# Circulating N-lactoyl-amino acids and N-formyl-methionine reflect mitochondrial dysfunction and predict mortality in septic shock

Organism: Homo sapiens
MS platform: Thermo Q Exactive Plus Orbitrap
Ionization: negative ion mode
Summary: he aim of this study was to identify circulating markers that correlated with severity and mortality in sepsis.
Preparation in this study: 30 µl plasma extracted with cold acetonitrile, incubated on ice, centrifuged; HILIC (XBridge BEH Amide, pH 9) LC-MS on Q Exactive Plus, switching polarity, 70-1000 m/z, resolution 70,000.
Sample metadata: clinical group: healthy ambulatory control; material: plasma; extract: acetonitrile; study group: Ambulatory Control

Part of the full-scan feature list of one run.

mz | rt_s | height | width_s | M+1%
333.023 | 403 | 5.3e6 | 6 | 14
166.008 | 403 | 4.3e6 | 5 | 14
247.094 | 403 | 2.7e6 | 6 | 11
273.073 | 403 | 2.0e6 | 6 | 20
164.510 | 403 | 1.7e6 | 3 | 14
721.068 | 403 | 1.6e6 | 5 | 22
165.009 | 403 | 1.6e6 | 5 | 12
340.021 | 403 | 1.5e6 | 5 | -
351.012 | 404 | 5.1e6 | 8 | 12
99.007 | 407 | 1.1e6 | 6 | -
191.020 | 410 | 1.4e8 | 13 | 7
111.009 | 410 | 8.4e6 | 14 | 5
173.009 | 410 | 2.4e6 | 15 | 6
89.025 | 413 | 1.1e6 | 14 | -
101.061 | 413 | 1.0e6 | 447 | -
343.995 | 415 | 7.2e6 | 27 | 11
99.007 | 418 | 1.1e6 | 71 | -
89.025 | 421 | 1.1e6 | 92 | 4
239.017 | 424 | 9.6e6 | 15 | 6
315.042 | 428 | 2.2e6 | 45 | -
172.958 | 445 | 1.2e6 | 13 | -
155.002 | 479 | 1.1e6 | 24 | -
172.958 | 480 | 2.4e6 | 42 | -
255.108 | 482 | 1.2e6 | 15 | 7
173.104 | 485 | 8.7e6 | 15 | 6
131.083 | 486 | 3.8e6 | 15 | 6
145.098 | 490 | 2.0e7 | 12 | 7
159.114 | 490 | 1.2e6 | 8 | 8
319.064 | 490 | 1.1e6 | 15 | -
155.002 | 491 | 1.2e6 | 8 | -
155.002 | 500 | 1.2e6 | 12 | -
172.958 | 505 | 2.5e6 | 16 | -
141.017 | 516 | 2.8e6 | 9 | -
96.970 | 516 | 1.7e6 | 197 | -
155.002 | 516 | 1.2e6 | 13 | -
155.002 | 522 | 1.3e6 | 17 | -
155.002 | 540 | 1.2e6 | 28 | -
343.995 | 545 | 1.3e7 | 58 | 11
141.017 | 554 | 2.5e6 | 6 | -
141.017 | 560 | 2.6e6 | 9 | -
155.002 | 573 | 1.3e6 | 6 | -
141.017 | 586 | 2.6e6 | 16 | -
155.002 | 595 | 1.2e6 | 6 | -
141.017 | 602 | 2.7e6 | 18 | -
155.002 | 602 | 1.2e6 | 12 | -
141.017 | 631 | 2.7e6 | 99 | -
155.002 | 631 | 1.2e6 | 48 | -
155.002 | 663 | 1.1e6 | 5 | -
155.002 | 675 | 1.2e6 | 30 | -
96.970 | 680 | 1.4e6 | 64 | -
116.929 | 680 | 1.4e6 | 237 | -
89.025 | 682 | 1.1e6 | 172 | -
194.906 | 691 | 1.7e6 | 94 | -
155.002 | 697 | 1.2e6 | 16 | -
172.958 | 699 | 3.5e6 | 191 | -
155.002 | 718 | 1.1e6 | 11 | -
89.025 | 722 | 1.1e6 | 21 | -
141.017 | 739 | 2.1e6 | 25 | -
155.002 | 743 | 1.1e6 | 25 | -
172.958 | 757 | 3.8e6 | 25 | -
141.017 | 761 | 2.0e6 | 9 | -
155.002 | 761 | 1.2e6 | 5 | -
172.958 | 766 | 4.1e6 | 9 | -
141.017 | 775 | 2.0e6 | 13 | -
155.002 | 776 | 1.2e6 | 17 | -
141.017 | 787 | 2.1e6 | 13 | -
155.002 | 787 | 1.2e6 | 8 | -
155.002 | 809 | 1.3e6 | 21 | -
172.958 | 811 | 5.1e6 | 48 | -
141.017 | 823 | 1.7e6 | 13 | -
141.017 | 833 | 1.9e6 | 20 | -
255.233 | 854 | 1.5e6 | 7 | 17
283.264 | 856 | 1.2e6 | 7 | 20
141.017 | 861 | 2.4e6 | 10 | -
166.984 | 865 | 1.1e6 | 100 | -
94.981 | 875 | 1.8e6 | 20 | -
172.958 | 886 | 8.0e6 | 93 | -
196.994 | 886 | 1.1e6 | 60 | -
154.947 | 887 | 1.1e6 | 105 | -
208.935 | 888 | 1.1e6 | 111 | -
94.981 | 893 | 2.3e6 | 8 | -
82.954 | 909 | 1.2e6 | 9 | -
